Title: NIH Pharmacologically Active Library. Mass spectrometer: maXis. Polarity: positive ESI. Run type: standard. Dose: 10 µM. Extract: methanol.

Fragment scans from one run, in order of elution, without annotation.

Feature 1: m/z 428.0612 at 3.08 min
STRONG (over 50%) at m/z 125.0043.
MEDIUM (10 to 50%) at m/z 102.0897 106.0276 106.0580 107.0614 112.0222 113.0293 123.1156 124.0193 124.1173 126.0125 135.0548 139.0116 139.0286 140.0225 140.9990 149.0387 151.0623 152.0145 153.0213 156.0225 165.0262 167.0271 176.0259 182.0240 184.0404 184.1343 193.0220 199.0542 201.0421 202.1046 223.0367 227.0469 284.1874 285.1733 327.2383.

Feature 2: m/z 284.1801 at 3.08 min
STRONG (over 50%) at m/z 123.1160 145.0493 202.1077.
MEDIUM (10 to 50%) at m/z 52.0049 81.9005 95.0162 99.0425 100.0817 101.0230 102.0922 103.1272 105.0706 121.1024 122.0329 128.0585 128.1059 130.0645 143.0897 144.0560 146.0525 149.0302 162.0761 170.0784 170.9687 184.0952 196.9478 203.1128 205.1145 206.0762 216.1189 226.1012 228.1168 255.9784 257.9768.
WEAK (up to 10%) at m/z 168.1320 209.9862.

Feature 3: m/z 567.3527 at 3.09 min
STRONG (over 50%) at m/z 152.0301 202.1104 294.0778 295.0871 567.3466.
MEDIUM (10 to 50%) at m/z 95.0162 102.0929 104.0753 110.0973 123.1193 145.0414 152.9543 156.1004 158.9643 203.1118 203.1863 228.1198 229.8879 272.1016 307.8698 316.8361 319.0543 325.2273 341.2493 358.1574 371.0483 371.9844 385.2289 405.8388 445.2446 449.3573 462.5148 485.2963 486.2772 486.3015 529.8120.

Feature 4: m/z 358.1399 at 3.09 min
STRONG (over 50%) at m/z 99.0430 146.1154 159.0682 215.9054 331.0863.
MEDIUM (10 to 50%) at m/z 61.0344 115.0343 118.0791 123.1168 145.0539 169.1012 172.1252 184.0275 202.1040 205.1059 225.1116 226.0802 245.1217 246.9355 260.1567 271.9178 307.8069 319.0756 330.9269.

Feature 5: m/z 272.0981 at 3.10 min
STRONG (over 50%) at m/z 105.0438 121.0394.
MEDIUM (10 to 50%) at m/z 120.0546 123.0549 135.0318 152.0711 272.0997.
WEAK (up to 10%) at m/z 66.9593 87.0997 91.0311 93.0447 94.0485 95.0606 96.0471 106.0266 106.0465 107.0381 107.8802 110.0388 115.0492 116.1105 122.0424 122.0769 134.9916 139.0618 141.0215 151.0378 171.0662 172.0775 193.0635 212.0810 215.0945 225.0877 227.0522 229.0832.

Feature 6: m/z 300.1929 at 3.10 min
STRONG (over 50%) at m/z 102.0905 123.1173 145.0480 202.1096.
MEDIUM (10 to 50%) at m/z 60.0648 88.0385 95.0841 99.0433 101.0238 102.0044 106.9807 110.0952 115.0390 121.1024 124.1195 128.1115 144.0703 148.0707 159.0637 161.0666 162.9616 184.0980 200.9398 206.1362 216.1250 228.1243 232.1052 242.1547 243.1282 264.0525.

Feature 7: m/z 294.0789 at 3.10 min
STRONG (over 50%) at m/z 145.0494 202.1128.
MEDIUM (10 to 50%) at m/z 44.9567 96.8859 99.0455 112.9178 115.0383 119.9574 123.1139 124.1218 126.0549 141.1113 143.0953 144.0870 146.0504 159.0646 160.1283 167.0729 169.0960 199.9282 203.1097 216.1187 227.1362 228.1288 233.0705 234.1626 236.8873 242.1423 245.1464 246.1417 254.1562 266.1784 276.1549 285.1744.

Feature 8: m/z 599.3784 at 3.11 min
STRONG (over 50%) at m/z 102.0918.
MEDIUM (10 to 50%) at m/z 85.9297 115.0406 123.1149 145.0491 147.0914 155.1975 159.0647 166.1570 167.8224 168.0107 184.1668 195.0919 200.0267 202.1099 216.1279 217.1354 235.0010 271.2978 294.9777 299.2008 302.1974 324.2265 326.8625 328.1339 336.1649 384.8656 385.2636 394.8554 416.2294 448.9143 450.8436 467.3472 488.1102 538.3444 576.8262.

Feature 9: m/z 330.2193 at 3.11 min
STRONG (over 50%) at m/z 116.1061 120.0860 149.0240 149.9390 153.1192 181.0667 187.0314 194.0972 195.0307 212.0477 248.0722 253.0817 262.0943 280.0911.
MEDIUM (10 to 50%) at m/z 64.8956 123.1295 132.0660 136.0597 145.0467 152.0618 159.0396 183.8035 191.0327 195.0919 203.0501 209.0573 211.0736 222.0873 230.9453 238.0731 241.0688 255.0590 263.9102 264.0557 267.0689 281.1085.

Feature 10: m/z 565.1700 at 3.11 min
STRONG (over 50%) at m/z 294.0858.
MEDIUM (10 to 50%) at m/z 69.9814 126.0138 166.1583 211.9578 229.9301 283.0373 294.1442 295.0890 296.0897 297.1249 297.2485 298.1173 303.8909 343.9165 350.0338 352.9182 368.8355 408.8596 410.1405 428.8509 450.1085 450.8563 464.0356 490.2761 499.0188.
WEAK (up to 10%) at m/z 272.0917 493.3151.

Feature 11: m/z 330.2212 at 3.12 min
STRONG (over 50%) at m/z 115.0399 116.1051.
MEDIUM (10 to 50%) at m/z 48.9075 53.0710 93.0570 95.0685 123.1171 127.0099 154.0812 155.0884 160.9984 161.0240 165.0750 165.1054 171.1234 184.1057 191.0210 204.1292 206.0958 209.0641 217.0473 218.0455 221.0684 226.0591 226.0801 229.1279 238.0835 240.0777 254.0641 254.9945 260.9019 262.0767 265.0818 269.1056 287.1709 301.1352.

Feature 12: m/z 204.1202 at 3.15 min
STRONG (over 50%) at m/z 136.0603.
MEDIUM (10 to 50%) at m/z 60.0571 96.9231 119.0305 119.0501 136.9691 137.0553 194.9613.

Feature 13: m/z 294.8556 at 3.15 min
STRONG (over 50%) at m/z 102.0925 123.1192.
MEDIUM (10 to 50%) at m/z 56.0390 63.0837 72.0191 76.9083 95.0899 97.9684 99.0451 102.0044 110.0952 114.0565 115.0684 121.1002 143.0962 143.9315 144.0645 145.0486 146.0507 160.0704 162.0660 199.9255 202.1075 203.1078 216.1193 217.1337 221.0479 244.1317 245.1373 257.0009 278.9104.

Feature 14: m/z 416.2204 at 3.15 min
STRONG (over 50%) at m/z 216.1209.
MEDIUM (10 to 50%) at m/z 44.9086 99.0435 102.0944 121.9186 123.1164 123.1348 128.1498 154.0838 159.0650 202.1105 204.1262 217.1315 242.1372.
WEAK (up to 10%) at m/z 66.9414 68.8967 87.9769 96.0843 100.0459 115.0388 116.9679 136.8992 145.0500 156.0666 160.0671 168.0959 176.0961 182.0322 209.1247 210.1506 216.0780 241.1492 298.1955 311.2000 367.2700 377.1771.

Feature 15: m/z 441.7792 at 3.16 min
STRONG (over 50%) at m/z 102.0917 123.1152 184.1329.
MEDIUM (10 to 50%) at m/z 128.1070 145.0467 159.0672 161.1374 181.0507 193.0401 202.1037 203.1037 212.9007 215.9434 216.1144 233.7304 284.1837 285.1677 290.1028 300.1863 309.9092 311.1789 324.2123 341.0619 403.2168.

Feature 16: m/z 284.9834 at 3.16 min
STRONG (over 50%) at m/z 116.0618 145.0488 168.9673 282.9933.
MEDIUM (10 to 50%) at m/z 54.9123 60.0679 95.0860 99.0411 108.0808 117.0583 122.0166 130.0650 131.0684 145.0862 145.1066 146.0793 149.0284 150.0317 168.9252 170.9621 180.9704 196.9339 197.9799 202.1040 211.9926 224.0297 226.0114 227.0029 229.1190 255.9751 256.9467 257.9739 258.9863 260.8088 266.0291 272.2067.

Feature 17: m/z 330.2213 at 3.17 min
STRONG (over 50%) at m/z 116.1057.
MEDIUM (10 to 50%) at m/z 54.0119 74.0775 96.9055 115.0413 116.0463 117.1109 123.1157 128.1138 142.1222 150.9425 161.0591 164.9215 196.0523 245.1560 245.8858 271.0783 330.2230.
WEAK (up to 10%) at m/z 99.0431 100.0419 107.0899 108.0912 126.0116 136.0691 138.9258 145.0489 146.8671 156.1239 185.0821 197.0792 202.1111 227.1829 270.0307 276.9064 282.8299 290.1770.

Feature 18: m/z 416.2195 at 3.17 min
STRONG (over 50%) at m/z 159.0643 202.1053 216.1239.
MEDIUM (10 to 50%) at m/z 66.9121 84.0417 99.0419 101.0238 102.0527 110.0973 115.0402 118.1116 123.1168 124.1174 126.0608 145.0512 160.0731 176.0865 203.1467 216.8980 217.1531 228.1271 243.1283 246.1356 276.8467 281.9202 325.7193.
WEAK (up to 10%) at m/z 87.9788 91.1280 95.0868 116.0977 134.0497 137.0367 162.0778 185.1336 242.1362 348.2265.

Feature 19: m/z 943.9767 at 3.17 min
STRONG (over 50%) at m/z 943.9784.
MEDIUM (10 to 50%) at m/z 136.0691 366.9574 386.8095 414.2665 507.9959 590.3277 631.7734 640.2112 656.7750 690.8406 699.6417 699.9102 714.2423 718.7442 766.4300 795.8676 917.7779 921.9855 934.5565.
WEAK (up to 10%) at m/z 506.0150 531.1324 630.4834 909.0795.

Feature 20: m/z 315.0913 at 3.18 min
STRONG (over 50%) at m/z 270.0762.
MEDIUM (10 to 50%) at m/z 87.0719 105.0319 114.0969 120.0861 125.0326 128.0710 141.0168 145.0156 154.0693 155.0811 156.0244 170.0940 185.0496 193.0429 193.0734 196.0579 197.0876 198.9979 210.0868 210.1305 220.9976 225.0743 226.0801 227.0966 238.2884 239.0848 252.0607 254.0800 256.0893 260.0500 268.0950 271.0786 272.0832 284.0627 300.0933.

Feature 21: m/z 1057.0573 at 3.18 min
STRONG (over 50%) at m/z 136.0711 943.9929.
MEDIUM (10 to 50%) at m/z 136.8387 137.0723 386.4762 465.0954 502.0024 573.0895 605.7816 626.8204 629.9238 673.9740 699.1416 713.7158 725.3815 804.6569 814.4030 830.7462 842.5656 853.6075 859.9112 943.8770 944.1396 944.9937 946.0046 981.2162 1053.7139.
WEAK (up to 10%) at m/z 386.9772 498.0324 626.7158 865.1019 944.7883 949.5234 950.9345 963.1694.

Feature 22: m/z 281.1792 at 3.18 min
STRONG (over 50%) at m/z 90.0500 116.0570 117.0605 118.0575 123.1161 127.0213 128.1071 130.0722 135.0818 143.0997 145.0539 145.0923 148.0514 149.0316 152.9346 157.0180 168.8580 170.9283 190.0870 202.1008 204.0327 208.1186 218.9342 225.9965 255.9788 256.9053 256.9819.
MEDIUM (10 to 50%) at m/z 99.0609 100.0260 100.1057 108.0395 121.0017 125.0705 146.0481 184.1086 276.9428.

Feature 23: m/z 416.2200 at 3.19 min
STRONG (over 50%) at m/z 123.1195 145.0514.
MEDIUM (10 to 50%) at m/z 96.0804 99.0405 102.0909 110.9969 115.0364 119.9181 123.0089 146.0432 152.0350 159.0608 162.0694 166.1609 172.0255 199.1045 202.1029 202.2540 203.1049 216.1248 238.1573 284.1770 293.1619 308.9534 316.8467 398.2125.
WEAK (up to 10%) at m/z 146.0023 202.1832 217.1266 228.1168.

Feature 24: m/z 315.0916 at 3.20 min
STRONG (over 50%) at m/z 154.0615 226.0846 239.0795 254.0764 260.0540 268.0969 270.0766.
MEDIUM (10 to 50%) at m/z 93.0974 105.0400 111.9997 128.0102 136.1132 143.0949 145.0659 154.0182 165.0237 168.0804 180.0726 183.1888 194.0952 195.0864 196.0411 196.0745 198.0891 208.0738 216.0370 221.0682 222.0877 224.0795 227.0906 244.9597 253.0863 256.0860 271.0766 276.9129 284.0965.

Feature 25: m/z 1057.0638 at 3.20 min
STRONG (over 50%) at m/z 136.0718 790.4412 922.0275 943.9827 944.9945.
MEDIUM (10 to 50%) at m/z 241.0626 544.0954 569.3266 602.1226 641.7630 655.1639 667.4788 669.8566 677.9532 723.0513 730.0095 735.2460 744.6450 798.6717 802.5351 804.2050 828.6590 832.1290 842.6172 868.6588 881.1397 894.0369 911.9379 944.1946 945.0817 945.9385 946.0242 1045.5702.

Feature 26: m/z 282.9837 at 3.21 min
STRONG (over 50%) at m/z 149.0279 255.9784 257.9714.
MEDIUM (10 to 50%) at m/z 68.8884 87.0069 108.0850 111.0832 116.0591 117.0540 117.0691 122.0197 122.8412 126.0652 128.0620 130.0656 137.0622 144.0813 145.0458 145.0864 146.0480 150.0367 153.0207 168.9625 170.9578 177.0690 181.9678 195.9686 202.9324 204.0668 209.0326 216.9097 221.9928 224.0099 226.0085 227.0063 265.9460.

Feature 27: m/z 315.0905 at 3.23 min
STRONG (over 50%) at m/z 226.0858 256.0943 270.0744.
MEDIUM (10 to 50%) at m/z 90.9684 107.0526 127.1715 135.1187 141.9908 142.0586 152.0570 153.0710 154.0787 154.9818 157.0576 168.8993 176.9735 184.0679 194.0867 196.0782 197.0706 202.1010 215.9550 219.9453 224.0730 236.0762 237.0772 252.0757 253.0955 254.0804 258.8996 260.0538 262.0465 262.0960 268.0968 274.0156 284.0963.

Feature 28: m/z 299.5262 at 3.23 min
STRONG (over 50%) at m/z 116.1068 123.1161 145.0510 202.1090.
MEDIUM (10 to 50%) at m/z 99.0271 99.0447 115.0363 115.0615 117.0992 144.0631 146.0552 159.0635 169.0985 184.0922 199.9844 217.1207 245.1558 246.0510.
WEAK (up to 10%) at m/z 95.0860 101.0226 108.0973 123.0419 126.0428 127.0660 140.1412 179.9649 209.0066 216.1226 223.9573 229.1188.

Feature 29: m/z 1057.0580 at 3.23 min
STRONG (over 50%) at m/z 943.9949.
MEDIUM (10 to 50%) at m/z 103.1130 136.0713 139.0852 239.0826 371.9649 427.9402 517.1068 598.2166 621.9409 622.7303 668.9705 731.6718 738.7686 740.8638 742.6797 784.7656 801.6215 816.7725 866.3309 871.1297 886.1921 930.9448 944.0901 944.9922 948.4188 949.8231 998.8886.
WEAK (up to 10%) at m/z 767.1127 806.5712 946.0787 946.5747 949.9580 1054.6963.

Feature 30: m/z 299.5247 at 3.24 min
STRONG (over 50%) at m/z 115.0389 116.1068 123.1148 145.0511 202.1066.
MEDIUM (10 to 50%) at m/z 53.9812 63.0379 77.9786 95.0826 99.0394 114.0969 117.1035 124.1220 130.9750 136.9807 143.0981 159.0611 169.0921 171.1755 184.0936 198.1116 200.1450 216.1219 217.1208.
